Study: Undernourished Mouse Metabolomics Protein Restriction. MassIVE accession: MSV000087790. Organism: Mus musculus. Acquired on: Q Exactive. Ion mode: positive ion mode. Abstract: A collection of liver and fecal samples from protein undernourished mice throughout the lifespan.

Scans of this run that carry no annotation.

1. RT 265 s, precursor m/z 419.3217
{"mz_array": [57.0684, 57.0709, 71.0865, 85.1023, 86.0980, 95.0505, 107.0502, 111.0457, 123.0462, 127.1497, 133.0300, 140.0488, 149.0253, 152.0487, 153.0568, 161.0253, 163.0407, 167.0357, 181.0517, 182.0596, 194.0603, 195.0679, 209.0472, 212.0697, 221.0477, 251.0569, 389.0898],
 "intensity_array": [5, 39, 100, 48, 5, 5, 4, 5, 4, 8, 4, 5, 72, 10, 14, 4, 6, 33, 5, 11, 10, 8, 24, 10, 4, 6, 10]}

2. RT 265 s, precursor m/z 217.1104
{"mz_array": [55.0552, 83.0501, 87.0456, 89.0608, 93.9492, 101.0609, 111.0455, 113.0612, 127.0772, 129.0562, 155.0722, 173.0831, 199.0985, 217.1098],
 "intensity_array": [31, 51, 5, 19, 5, 29, 91, 9, 9, 14, 100, 98, 6, 85]}

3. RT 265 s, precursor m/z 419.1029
{"mz_array": [57.0709, 70.0663, 71.0865, 85.1022, 86.0979, 121.0300, 127.1496, 133.0304, 139.0408, 140.0487, 149.0254, 152.0486, 153.0564, 161.0253, 163.0412, 165.0576, 167.0360, 181.0515, 182.0599, 193.0516, 194.0595, 195.0684, 207.0321, 209.0470, 212.0710, 221.0473, 389.0930, 419.1038],
 "intensity_array": [53, 5, 100, 52, 4, 7, 10, 6, 4, 5, 86, 7, 12, 5, 6, 4, 33, 4, 7, 5, 10, 7, 5, 42, 7, 7, 9, 4]}

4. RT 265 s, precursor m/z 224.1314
{"mz_array": [58.0662, 60.0818, 79.0552, 91.0554, 93.0711, 95.0504, 105.0461, 119.0509, 121.0663, 155.9766, 165.0567, 224.1308],
 "intensity_array": [16, 8, 23, 16, 73, 4, 3, 7, 24, 4, 37, 100]}

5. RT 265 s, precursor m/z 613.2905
{"mz_array": [70.0662, 81.0708, 86.0974, 93.0712, 95.0867, 105.0713, 107.0868, 119.0874, 126.0235, 131.0869, 145.1034, 157.1032, 159.1185, 171.1187, 185.1337, 198.1519, 199.1504, 208.0668, 209.1350, 213.1663, 227.1461, 227.1819, 319.2457, 337.2570, 462.2725, 480.2829, 498.2947, 516.3046],
 "intensity_array": [13, 6, 8, 8, 7, 7, 9, 8, 56, 7, 6, 11, 12, 7, 9, 7, 11, 14, 19, 10, 15, 9, 15, 32, 100, 48, 42, 17]}

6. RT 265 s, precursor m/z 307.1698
{"mz_array": [96.0820, 124.0772, 126.0929, 136.0774, 138.0931, 152.0725, 164.0727, 166.0884, 182.0838, 184.0990, 289.1582],
 "intensity_array": [5, 18, 6, 49, 49, 11, 100, 5, 22, 4, 7]}

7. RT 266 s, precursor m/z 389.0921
{"mz_array": [79.0551, 91.0554, 95.0504, 99.0565, 107.0505, 118.0429, 119.0506, 123.0454, 132.0824, 133.0302, 135.0457, 146.0381, 147.0458, 149.0250, 159.0935, 163.0410, 164.0488, 165.0565, 166.0891, 179.0359, 187.0888, 194.0231, 207.0313, 209.0469, 258.1272, 353.0700, 359.0808, 389.0909],
 "intensity_array": [8, 9, 6, 17, 9, 25, 13, 19, 10, 10, 13, 46, 25, 14, 7, 41, 64, 17, 6, 13, 11, 6, 27, 100, 15, 6, 8, 96]}

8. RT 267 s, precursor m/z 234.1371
{"mz_array": [55.0552, 83.0501, 89.0606, 101.0608, 111.0455, 127.0767, 129.0563, 155.0723, 173.0831, 217.1096],
 "intensity_array": [9, 15, 5, 8, 33, 4, 8, 38, 41, 100]}

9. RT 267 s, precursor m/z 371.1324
{"mz_array": [106.0665, 148.0775, 166.0883, 273.1638, 291.1739],
 "intensity_array": [8, 24, 100, 4, 13]}

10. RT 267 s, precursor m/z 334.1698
{"mz_array": [105.0712, 107.0505, 133.0665, 145.0666, 159.0824, 161.0618, 179.0724, 187.0778, 205.0883, 239.1098, 263.1096, 281.1205, 299.1318],
 "intensity_array": [6, 53, 61, 27, 4, 16, 8, 15, 15, 5, 15, 100, 4]}

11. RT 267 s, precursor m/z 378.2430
{"mz_array": [55.0552, 72.0817, 86.0975, 93.0710, 110.0728, 120.0823, 159.0937, 166.0882, 170.0623, 185.1673, 213.1622, 219.1520, 233.1671, 247.1463, 279.1735],
 "intensity_array": [7, 82, 72, 5, 5, 100, 5, 5, 4, 33, 22, 32, 6, 15, 9]}

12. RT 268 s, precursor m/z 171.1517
{"mz_array": [55.0552, 69.0707, 72.0453, 79.0556, 83.0865, 89.0720, 89.9413, 93.0712, 97.0663, 107.0868, 107.9516, 111.0817, 125.0976, 130.9679, 148.9787, 171.1514],
 "intensity_array": [30, 5, 96, 4, 33, 81, 4, 7, 4, 7, 6, 26, 10, 6, 13, 100]}

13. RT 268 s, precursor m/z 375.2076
{"mz_array": [85.0407, 86.0974, 123.0568, 130.0671, 132.0825, 159.0938, 169.0781, 170.0620, 171.0938, 187.0890, 199.0883, 204.8701, 216.1156, 244.1112, 245.1622],
 "intensity_array": [36, 12, 5, 8, 100, 32, 15, 14, 20, 47, 12, 5, 64, 78, 5]}

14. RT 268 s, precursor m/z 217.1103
{"mz_array": [55.0552, 83.0501, 89.0244, 89.0610, 101.0613, 111.0454, 113.0613, 127.0772, 129.0561, 152.1610, 155.0723, 173.0830, 217.1096],
 "intensity_array": [39, 50, 6, 18, 28, 96, 6, 13, 16, 6, 100, 95, 78]}

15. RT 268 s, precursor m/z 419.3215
{"mz_array": [57.0708, 71.0864, 85.1022, 95.0506, 121.0297, 127.1491, 140.0488, 149.0252, 151.0408, 167.0360, 209.0468, 212.0706, 221.0465, 229.9320, 289.1422],
 "intensity_array": [50, 90, 62, 5, 6, 5, 5, 100, 4, 18, 21, 5, 7, 5, 5]}

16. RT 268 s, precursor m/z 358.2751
{"mz_array": [69.0707, 86.0975, 199.1830, 227.1783, 245.1899],
 "intensity_array": [4, 100, 26, 20, 5]}

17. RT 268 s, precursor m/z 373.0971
{"mz_array": [55.0551, 83.0865, 95.0504, 107.0505, 108.0821, 119.0506, 123.0458, 126.0929, 137.0618, 147.0458, 148.0538, 149.0612, 150.0933, 151.0407, 161.0252, 163.0407, 166.0885, 167.0923, 168.1042, 179.0364, 207.0314, 209.0462, 275.1791, 293.1898, 373.0959],
 "intensity_array": [8, 14, 7, 6, 73, 4, 9, 9, 6, 4, 7, 8, 39, 5, 5, 4, 16, 5, 100, 9, 20, 13, 12, 46, 73]}

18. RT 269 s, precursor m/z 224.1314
{"mz_array": [58.0660, 60.0817, 77.0396, 79.0552, 91.0554, 93.0711, 95.0505, 105.0460, 113.9651, 119.0507, 121.0663, 165.0567, 200.9745, 224.1308],
 "intensity_array": [14, 8, 3, 23, 19, 66, 5, 4, 4, 8, 24, 39, 4, 100]}

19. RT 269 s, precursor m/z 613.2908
{"mz_array": [67.0549, 70.0661, 86.0976, 95.0867, 105.0714, 107.0868, 119.0872, 121.1023, 126.0236, 131.0872, 133.1028, 147.1186, 157.1033, 159.1192, 185.1346, 199.1503, 208.0659, 209.1352, 213.1662, 227.1454, 227.1820, 229.1591, 319.2456, 337.2570, 462.2728, 480.2847, 498.2940, 516.3047],
 "intensity_array": [8, 20, 8, 9, 11, 10, 8, 8, 83, 11, 11, 8, 11, 9, 9, 12, 11, 23, 11, 12, 11, 8, 18, 32, 100, 45, 38, 18]}

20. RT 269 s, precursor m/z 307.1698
{"mz_array": [67.0551, 79.0551, 81.0708, 93.0710, 96.0818, 124.0773, 126.0238, 126.0929, 136.0776, 138.0932, 152.0725, 164.0727, 166.0886, 170.0829, 182.0837, 184.0993, 289.1581],
 "intensity_array": [4, 5, 7, 6, 11, 48, 4, 9, 62, 51, 14, 100, 23, 4, 33, 14, 5]}

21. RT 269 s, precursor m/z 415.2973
{"mz_array": [69.0706, 70.0660, 72.0817, 86.0975, 90.9016, 98.1062, 100.1355, 127.8868, 143.1199, 154.0937, 157.1358, 158.8165, 171.1147, 185.1312, 195.2273, 204.0451, 231.1737, 245.1889, 284.2008, 355.0496, 393.7696],
 "intensity_array": [5, 12, 58, 100, 5, 5, 4, 4, 9, 5, 18, 4, 23, 11, 5, 6, 9, 19, 11, 8, 6]}

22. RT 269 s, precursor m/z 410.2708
{"mz_array": [67.0551, 81.0707, 83.0614, 86.0975, 93.0458, 95.0614, 95.0871, 110.0727, 120.0823, 156.0790, 214.8981, 217.1404, 245.1332, 364.2623, 374.9351, 375.4232, 410.2692],
 "intensity_array": [7, 8, 13, 13, 7, 11, 5, 100, 10, 14, 4, 6, 4, 13, 5, 4, 98]}

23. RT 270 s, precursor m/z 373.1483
{"mz_array": [55.0552, 83.0865, 95.0503, 107.0506, 108.0821, 119.0506, 123.0456, 126.0931, 130.0430, 133.0300, 135.0455, 137.0614, 147.0459, 148.0536, 149.0252, 149.0614, 150.0933, 161.0250, 163.0412, 166.0886, 168.1040, 179.0363, 207.0315, 209.0470, 219.0312, 275.1792, 293.1895, 343.0852],
 "intensity_array": [7, 11, 12, 9, 67, 6, 25, 8, 7, 8, 8, 12, 14, 30, 7, 9, 33, 12, 7, 8, 100, 19, 33, 23, 9, 12, 50, 28]}

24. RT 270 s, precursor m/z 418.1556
{"mz_array": [81.0708, 85.0294, 91.0555, 95.0502, 95.0867, 97.0656, 123.0455, 130.0430, 133.0298, 135.0456, 137.0614, 147.0463, 148.0538, 149.0617, 161.0257, 179.0358, 207.0317, 209.0469, 219.0316, 293.1910, 343.0845, 373.0962],
 "intensity_array": [4, 7, 5, 7, 4, 5, 11, 7, 7, 6, 12, 7, 24, 7, 7, 5, 19, 19, 9, 4, 17, 100]}

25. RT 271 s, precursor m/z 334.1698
{"mz_array": [105.0713, 107.0505, 133.0666, 145.0668, 159.0825, 161.0623, 179.0726, 187.0779, 205.0886, 239.1091, 263.1101, 281.1208],
 "intensity_array": [5, 49, 58, 22, 5, 12, 8, 18, 11, 6, 12, 100]}

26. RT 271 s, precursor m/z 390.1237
{"mz_array": [81.0709, 95.0502, 107.0506, 119.0508, 123.0457, 130.0433, 133.0303, 135.0459, 136.0537, 137.0617, 147.0459, 148.0537, 149.0250, 149.0617, 151.0408, 161.0257, 163.0410, 179.0365, 207.0315, 209.0471, 219.0322, 343.0850, 373.0964],
 "intensity_array": [5, 9, 8, 5, 20, 9, 8, 4, 6, 12, 15, 46, 7, 7, 10, 12, 6, 11, 30, 24, 9, 28, 100]}

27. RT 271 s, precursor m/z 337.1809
{"mz_array": [124.0775, 136.0775, 164.0727, 182.0836, 196.0992, 214.1103],
 "intensity_array": [23, 57, 100, 90, 4, 7]}

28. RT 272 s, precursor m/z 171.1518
{"mz_array": [55.0552, 69.0709, 72.0453, 83.0865, 89.0720, 89.9409, 93.0709, 100.1132, 107.0869, 111.0818, 125.0974, 148.9790, 171.1514],
 "intensity_array": [28, 4, 100, 38, 84, 10, 7, 5, 5, 16, 8, 11, 96]}

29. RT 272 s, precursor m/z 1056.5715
{"mz_array": [70.0661, 72.0818, 84.0455, 86.0975, 102.0564, 127.0884, 141.1040, 155.0835, 186.1264, 197.1308, 256.1316, 284.1277, 397.2120, 709.3952, 843.4537],
 "intensity_array": [100, 17, 7, 20, 8, 21, 5, 55, 8, 5, 5, 46, 10, 4, 10]}

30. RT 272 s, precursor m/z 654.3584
{"mz_array": [70.0661, 72.0818, 86.0975, 119.0507, 136.0775, 229.1574, 299.1430, 327.1377, 426.2070],
 "intensity_array": [100, 13, 7, 7, 89, 85, 13, 20, 5]}

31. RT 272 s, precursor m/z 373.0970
{"mz_array": [68.9982, 79.0554, 81.0710, 91.0554, 95.0504, 102.0478, 107.0506, 119.0508, 123.0457, 130.0431, 133.0302, 135.0459, 136.0538, 137.0616, 147.0460, 148.0538, 149.0253, 149.0617, 151.0410, 161.0254, 163.0410, 168.1043, 179.0362, 207.0315, 209.0471, 219.0316, 343.0854, 373.0962],
 "intensity_array": [6, 5, 5, 6, 20, 6, 14, 8, 40, 15, 18, 13, 8, 20, 25, 58, 9, 15, 12, 22, 10, 6, 22, 48, 32, 14, 63, 100]}

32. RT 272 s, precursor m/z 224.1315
{"mz_array": [58.0661, 60.0818, 79.0553, 91.0554, 93.0712, 103.0552, 105.0463, 113.9653, 119.0503, 121.0664, 165.0567, 200.9749, 224.1310],
 "intensity_array": [14, 9, 22, 16, 69, 3, 3, 3, 9, 25, 38, 3, 100]}

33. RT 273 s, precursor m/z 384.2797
{"mz_array": [120.0822, 124.0773, 138.0932, 180.1042, 295.2095, 303.1740, 313.2205],
 "intensity_array": [6, 24, 7, 100, 15, 41, 8]}

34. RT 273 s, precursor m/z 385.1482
{"mz_array": [120.0824, 124.0774, 138.0932, 180.1043, 303.1742],
 "intensity_array": [7, 25, 7, 100, 39]}

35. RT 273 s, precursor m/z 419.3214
{"mz_array": [57.0708, 67.0552, 71.0865, 81.0709, 85.1023, 95.0502, 123.0458, 137.0615, 138.0652, 148.0536, 149.0254, 149.0583, 150.0655, 161.0250, 179.0364, 207.0324, 208.0352, 209.0473, 210.0509, 344.0883, 373.0938, 374.0548, 374.0995, 375.1015],
 "intensity_array": [47, 4, 91, 4, 44, 6, 11, 5, 4, 11, 85, 9, 4, 7, 9, 8, 15, 7, 8, 13, 8, 7, 100, 8]}

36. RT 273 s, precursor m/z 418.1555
{"mz_array": [95.0504, 123.0457, 130.0432, 133.0302, 137.0617, 147.0464, 148.0537, 149.0617, 151.0413, 161.0256, 179.0364, 207.0315, 209.0471, 219.0315, 343.0857, 373.0962],
 "intensity_array": [4, 11, 4, 5, 8, 5, 16, 10, 4, 8, 10, 26, 12, 7, 12, 100]}

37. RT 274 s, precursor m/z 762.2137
{"mz_array": [123.0457, 133.0300, 137.0612, 147.0458, 148.0538, 149.0615, 151.0410, 161.0254, 179.0359, 207.0314, 209.0469, 219.0316, 343.0855, 373.0963],
 "intensity_array": [13, 5, 8, 5, 19, 8, 4, 7, 8, 26, 13, 5, 14, 100]}

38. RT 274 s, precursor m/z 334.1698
{"mz_array": [50.0513, 79.0551, 97.0660, 99.0454, 105.0715, 107.0505, 109.0663, 113.0615, 121.1032, 133.0666, 136.0976, 145.0669, 161.0618, 167.0723, 179.0740, 187.0777, 205.0889, 239.1102, 263.1095, 281.1204, 285.2585, 298.2234, 311.1266],
 "intensity_array": [4, 4, 10, 7, 8, 36, 7, 5, 5, 65, 5, 16, 15, 6, 5, 17, 14, 9, 13, 100, 5, 4, 4]}

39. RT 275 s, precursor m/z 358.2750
{"mz_array": [86.0975, 126.0930, 199.1830, 227.1782, 245.1894],
 "intensity_array": [100, 6, 32, 21, 5]}

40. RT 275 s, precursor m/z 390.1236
{"mz_array": [95.0504, 107.0506, 123.0456, 130.0431, 133.0302, 135.0459, 136.0537, 137.0615, 147.0461, 148.0538, 149.0618, 151.0410, 161.0255, 163.0410, 179.0363, 207.0316, 209.0470, 219.0312, 343.0856, 373.0961],
 "intensity_array": [8, 6, 20, 5, 9, 6, 4, 10, 9, 24, 12, 6, 13, 4, 12, 33, 14, 9, 17, 100]}

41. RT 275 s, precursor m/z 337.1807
{"mz_array": [97.0658, 124.0775, 136.0775, 164.0729, 182.0837, 214.1106],
 "intensity_array": [5, 25, 47, 100, 82, 4]}

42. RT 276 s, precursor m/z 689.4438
{"mz_array": [70.0661, 86.0976, 95.0616, 110.0728, 138.0681, 178.1360, 183.1516, 223.1579, 229.1575, 251.1532, 439.2967, 461.2913, 689.4431],
 "intensity_array": [100, 10, 6, 82, 4, 21, 8, 27, 62, 28, 22, 13, 29]}

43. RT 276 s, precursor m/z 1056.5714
{"mz_array": [70.0661, 72.0817, 84.0453, 86.0975, 102.0565, 127.0882, 155.0839, 197.1311, 284.1276, 397.2098, 491.0371, 499.7649, 843.4590],
 "intensity_array": [100, 20, 6, 17, 11, 25, 47, 10, 34, 11, 8, 7, 11]}

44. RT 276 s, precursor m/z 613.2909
{"mz_array": [81.0710, 86.0975, 93.0711, 95.0867, 105.0714, 107.0869, 119.0871, 126.0236, 131.0872, 133.1028, 145.1028, 157.1033, 159.1188, 171.1192, 183.1190, 185.1348, 199.1508, 208.0658, 209.1352, 213.1661, 227.1450, 227.1824, 319.2463, 337.2565, 462.2730, 480.2833, 498.2935, 516.3070],
 "intensity_array": [7, 9, 8, 9, 9, 14, 11, 71, 6, 8, 10, 13, 9, 9, 9, 9, 10, 14, 23, 13, 12, 8, 21, 32, 100, 57, 36, 19]}

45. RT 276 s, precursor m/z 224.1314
{"mz_array": [58.0661, 59.0500, 60.0818, 71.0500, 73.0657, 79.0552, 91.0554, 93.0711, 95.0502, 99.0455, 113.9651, 119.0508, 121.0664, 126.0235, 155.9769, 165.0569, 200.9751, 224.1310],
 "intensity_array": [15, 3, 9, 7, 14, 20, 19, 65, 5, 4, 3, 8, 25, 11, 4, 42, 3, 100]}

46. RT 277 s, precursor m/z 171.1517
{"mz_array": [55.0552, 72.0453, 83.0865, 89.0721, 93.0707, 100.1133, 107.0870, 111.0820, 125.0975, 130.9687, 148.9789, 171.1513],
 "intensity_array": [30, 99, 37, 100, 4, 8, 5, 11, 8, 8, 12, 92]}

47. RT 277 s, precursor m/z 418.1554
{"mz_array": [95.0506, 123.0456, 130.0431, 133.0299, 135.0459, 137.0614, 147.0460, 148.0538, 149.0617, 151.0411, 161.0252, 179.0361, 207.0315, 209.0474, 219.0307, 343.0854, 373.0962],
 "intensity_array": [4, 12, 5, 5, 5, 6, 8, 19, 8, 4, 7, 7, 27, 16, 7, 15, 100]}

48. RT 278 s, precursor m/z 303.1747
{"mz_array": [96.0821, 120.0823, 124.0774, 137.0615, 138.0934, 180.1042, 243.1525, 303.1740],
 "intensity_array": [4, 8, 30, 8, 11, 100, 4, 10]}

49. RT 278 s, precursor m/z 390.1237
{"mz_array": [95.0504, 107.0507, 119.0506, 123.0457, 130.0431, 133.0300, 135.0457, 137.0616, 147.0459, 148.0538, 149.0617, 151.0409, 161.0255, 179.0361, 180.1042, 207.0315, 209.0471, 219.0315, 343.0856, 373.0962],
 "intensity_array": [9, 6, 4, 17, 5, 6, 6, 12, 10, 24, 13, 7, 12, 12, 8, 35, 17, 7, 17, 100]}

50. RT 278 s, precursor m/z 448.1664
{"mz_array": [91.0556, 95.0504, 118.0427, 119.0504, 123.0456, 131.0514, 132.0584, 133.0299, 146.0383, 147.0461, 149.0254, 161.0254, 161.0616, 163.0412, 166.0654, 177.0567, 178.0650, 179.0364, 207.0318, 208.0390, 209.0472, 353.0704, 367.0855, 373.0940, 385.0978, 403.1071],
 "intensity_array": [4, 6, 5, 6, 7, 5, 5, 6, 25, 29, 6, 5, 5, 13, 7, 12, 32, 5, 16, 5, 26, 10, 4, 6, 9, 100]}

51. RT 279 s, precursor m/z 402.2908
{"mz_array": [95.0503, 118.0428, 123.0457, 132.0585, 133.0300, 135.0457, 146.0381, 147.0459, 149.0254, 151.0406, 153.0565, 161.0253, 161.0620, 163.0410, 166.0642, 177.0567, 178.0647, 179.0360, 179.0724, 207.0313, 209.0472, 253.1982, 271.2087, 289.2198, 307.2311, 313.2194, 331.2307, 353.0699],
 "intensity_array": [20, 26, 27, 15, 22, 18, 92, 100, 14, 14, 22, 14, 15, 46, 22, 44, 89, 33, 19, 63, 91, 23, 17, 34, 16, 27, 28, 43]}
